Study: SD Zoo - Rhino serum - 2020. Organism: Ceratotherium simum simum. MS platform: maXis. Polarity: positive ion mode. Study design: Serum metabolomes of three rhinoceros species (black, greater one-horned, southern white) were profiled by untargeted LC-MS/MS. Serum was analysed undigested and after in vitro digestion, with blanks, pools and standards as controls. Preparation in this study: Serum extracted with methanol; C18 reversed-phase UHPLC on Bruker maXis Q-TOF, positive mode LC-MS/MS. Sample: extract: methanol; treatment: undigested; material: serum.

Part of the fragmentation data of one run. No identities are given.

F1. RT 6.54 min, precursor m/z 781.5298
[781.530|100  357.149|1  237.112|2  205.042|1]

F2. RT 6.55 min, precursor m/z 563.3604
[563.359|100  384.205|1  175.027|1  147.103|1  139.008|1  133.085|3  89.059|4  87.046|2]

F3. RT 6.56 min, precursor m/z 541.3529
[541.346|100  539.272|3  538.830|3  538.335|2  407.204|2  237.114|2  147.099|4  133.086|5  123.044|3  89.061|6]

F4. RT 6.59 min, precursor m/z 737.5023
[737.504|100  737.405|3]

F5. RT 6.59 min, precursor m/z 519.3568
[517.284|65  335.221|74  163.075|57  133.086|79  123.079|100  99.046|60  89.062|71]

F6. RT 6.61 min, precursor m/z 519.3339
[519.332|100  517.323|2  516.829|3  361.230|3  239.091|2  211.096|3  133.084|4  90.064|2  89.060|7]

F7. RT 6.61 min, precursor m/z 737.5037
[737.500|100  702.943|3  123.043|5  101.096|2]

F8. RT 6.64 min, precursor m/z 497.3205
[497.319|100  494.310|8  373.225|3  267.118|4  253.144|3  237.110|8  215.057|3  213.042|4  180.075|4  147.103|3  133.087|5  123.042|4  59.053|4]

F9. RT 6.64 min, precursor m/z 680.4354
[680.433|100  677.437|2  439.191|2  275.988|2  137.056|2  89.060|2]

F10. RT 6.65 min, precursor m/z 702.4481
[702.449|100  399.203|3  181.085|3  177.108|3  175.026|3  133.087|3  89.062|3]

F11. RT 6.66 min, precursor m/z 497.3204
[497.319|100  495.308|5  494.316|8  474.292|3  237.111|6  223.099|3  209.080|4  193.082|6  159.135|3  153.054|3  133.088|3  129.095|3  123.041|4  111.046|3  89.062|8]

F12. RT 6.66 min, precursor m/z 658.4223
[658.418|100  385.174|2  341.154|2  191.128|2  181.081|2  133.085|3  89.059|3]

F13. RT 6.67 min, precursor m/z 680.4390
[680.432|100  678.439|3  677.942|2  437.191|3  237.113|2  203.163|2  181.084|2  159.140|2  145.122|4  123.042|4  117.091|4]

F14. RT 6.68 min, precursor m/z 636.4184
[633.385|45  209.075|30  177.107|23  147.100|45  145.121|57  133.085|79  129.093|30  89.060|100]

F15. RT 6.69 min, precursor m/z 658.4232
[658.419|100  237.108|2  197.075|2  177.112|3  147.104|2  133.086|3  123.042|3  103.076|2  102.067|2  101.097|2  89.060|2]

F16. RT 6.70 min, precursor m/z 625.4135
[623.031|24  622.029|100  558.016|5  541.011|2  540.005|15  478.989|1  477.990|6  475.992|3  457.986|1  455.986|3  415.971|3  413.978|2  393.970|4  351.958|1  331.953|2  289.943|2]

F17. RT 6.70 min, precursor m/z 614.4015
[614.395|100  611.886|2  211.093|1  199.097|2  195.099|2  189.111|1  177.112|2  177.084|1  147.100|1  145.123|2  133.086|5  103.077|2  101.061|2  89.060|5  87.044|2]

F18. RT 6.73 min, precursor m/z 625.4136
[623.031|20  622.028|100  558.015|3  541.010|2  540.006|11  477.990|6  475.993|3  455.986|2  415.971|2  413.975|2  393.971|3  331.953|1]

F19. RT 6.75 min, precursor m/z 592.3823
[592.379|100  589.863|2  589.375|3  211.094|2  193.086|1  147.101|2  145.122|2  133.088|2  123.043|2  89.060|3]

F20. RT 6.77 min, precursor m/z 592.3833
[592.381|100  589.371|2  531.736|1  320.255|1  277.144|1  237.108|1  193.084|1  159.138|1  147.103|3  145.127|1  133.087|2  89.058|4  87.044|1]

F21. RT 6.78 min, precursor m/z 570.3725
[570.366|100  568.684|3  383.200|2  237.107|2  191.133|2  182.085|2  147.100|3  139.078|2  133.084|3  123.042|2  87.081|2]

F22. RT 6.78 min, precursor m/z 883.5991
[883.598|100  295.156|3]

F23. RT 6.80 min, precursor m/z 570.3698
[570.365|100  568.363|2  511.262|1  320.256|1  279.124|2  235.063|1  196.070|2  181.083|3  177.112|3  145.123|2  133.088|3  123.043|2  103.072|1  89.059|3  85.103|2]

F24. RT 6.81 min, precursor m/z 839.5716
[839.574|100  379.143|3]

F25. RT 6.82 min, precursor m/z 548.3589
[548.353|100  546.343|3  545.332|4  177.050|3  133.086|9  123.042|5  101.062|3  89.059|8]

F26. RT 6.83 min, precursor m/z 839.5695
[839.567|100  371.160|3]

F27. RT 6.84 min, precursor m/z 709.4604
[709.452|100  707.440|2  706.443|2  365.198|2  191.128|2  133.083|2  89.061|3]

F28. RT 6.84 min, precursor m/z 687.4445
[687.440|100  400.085|3  371.170|3  351.141|2  255.113|2  209.077|2  197.118|2  137.056|2  133.084|6  101.096|3  89.061|3]

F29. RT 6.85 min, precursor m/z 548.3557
[548.353|100  545.837|3  545.348|2  494.010|2  253.116|2  157.018|2  145.123|2  133.085|2  89.058|2  87.044|1]

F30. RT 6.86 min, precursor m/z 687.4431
[687.440|100  684.438|3  325.168|2  279.117|1  255.125|2  237.110|2  179.114|2  137.059|2  133.087|3  89.060|3]

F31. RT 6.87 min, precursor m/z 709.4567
[709.451|100  621.320|2  295.147|2  133.087|4  101.097|2]

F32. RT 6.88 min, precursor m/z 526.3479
[526.344|100  523.837|3  339.143|3  251.130|3  237.111|3  217.083|4  195.099|3  191.027|3  177.117|3  163.075|3  159.036|3  147.102|3  137.058|4  123.119|4  123.080|3  89.063|8  87.066|3]

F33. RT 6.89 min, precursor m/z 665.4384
[665.432|100  662.425|2  235.132|2  179.101|2  147.104|2  145.122|2  133.088|2  89.062|6]

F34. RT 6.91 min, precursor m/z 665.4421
[665.440|100  662.422|2  223.146|1  217.086|2  209.082|2  203.168|2  195.103|2  173.159|2  161.121|1  145.125|2  136.051|1  133.087|3  131.110|2  103.076|2  89.061|4]

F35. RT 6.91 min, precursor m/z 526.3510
[526.348|100  523.833|3  523.343|3  251.129|3  223.102|3  213.115|2  181.088|5  177.115|2  147.105|3  133.091|3  123.043|4  103.077|3]

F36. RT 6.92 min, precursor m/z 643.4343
[640.914|96  640.423|59  371.173|50  337.172|56  179.073|50  159.139|53  145.123|66  138.064|53  137.057|64  133.085|78  123.043|58  103.080|62  101.097|100  89.061|99]

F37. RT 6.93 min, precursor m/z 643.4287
[643.427|100  641.411|2  640.405|2  295.156|2  255.129|1  237.111|1  159.145|3  151.080|1  147.101|1  133.088|3  131.108|1  103.079|1  89.062|2]

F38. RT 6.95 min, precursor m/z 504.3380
[504.338|100  501.831|4  447.223|5  399.182|5  147.107|5  123.047|12  89.063|8]

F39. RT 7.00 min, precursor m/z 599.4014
[599.396|100  597.389|2  596.894|2  596.391|3  345.238|2  341.202|2  251.131|3  209.114|2  191.129|2  177.115|3  171.106|2  159.140|2  145.123|3  139.074|2  134.092|2  133.087|4  103.077|3  89.060|2]

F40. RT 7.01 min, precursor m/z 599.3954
[599.392|100  596.390|6  357.239|2  353.190|2  295.152|2  281.688|2  197.081|2  195.101|2  181.085|2  179.122|2  147.106|2  145.122|2  133.086|4  123.042|3  101.096|2  89.062|3]

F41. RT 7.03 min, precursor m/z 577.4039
[575.384|47  345.236|93  181.086|48  145.126|50  133.086|57  133.072|49  101.096|47  101.060|39  89.060|100]

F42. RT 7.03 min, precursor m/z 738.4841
[738.482|100  512.762|4  345.237|4  237.120|4  221.121|5  211.079|4  177.111|4]

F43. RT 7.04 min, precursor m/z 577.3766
[577.374|100  574.867|3  407.215|3  345.238|3  205.085|2  193.085|3  191.069|2  133.088|4  103.079|2  89.058|5  87.062|2  81.072|3]

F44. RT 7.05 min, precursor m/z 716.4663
[716.461|100  345.159|3  323.157|3  211.093|3  191.129|3  147.101|3  133.085|6  115.113|3  101.096|4  89.062|3  85.065|3]

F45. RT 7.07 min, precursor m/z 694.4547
[694.448|100  395.175|3  345.242|3  277.214|3  195.099|3  147.100|5  137.059|4  123.043|3]

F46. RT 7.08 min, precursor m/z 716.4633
[716.462|100  713.424|3  379.207|3  311.147|3  283.116|3  267.121|3  211.090|3  179.066|3  164.082|3  133.084|4  115.110|3]

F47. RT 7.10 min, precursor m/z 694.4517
[694.447|100  656.892|2  379.219|2  343.214|2  186.125|2  177.115|2  159.136|4  123.081|3  123.043|3  103.078|4  89.059|3  87.086|2]

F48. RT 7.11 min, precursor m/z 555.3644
[555.361|100  553.371|4  552.349|4  311.148|3  279.090|2  253.106|4  195.101|2  193.084|2  181.083|5  163.076|3  137.058|4  133.088|3  123.082|3  123.042|2  89.060|3]

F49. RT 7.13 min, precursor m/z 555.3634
[555.362|100  553.359|3  552.847|3  552.360|9  345.241|3  319.220|3  295.147|4  163.110|3  153.052|2  137.058|3  133.085|3  123.041|5  101.096|2]

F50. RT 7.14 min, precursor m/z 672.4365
[672.435|100  473.243|3  223.094|3  191.125|4  181.088|2  147.103|3  123.040|3  101.063|2  89.057|2]

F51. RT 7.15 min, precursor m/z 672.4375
[672.434|100  652.113|2  371.172|2  369.188|2  295.175|2  237.111|4  145.123|2  133.084|2  124.045|2  101.096|2]
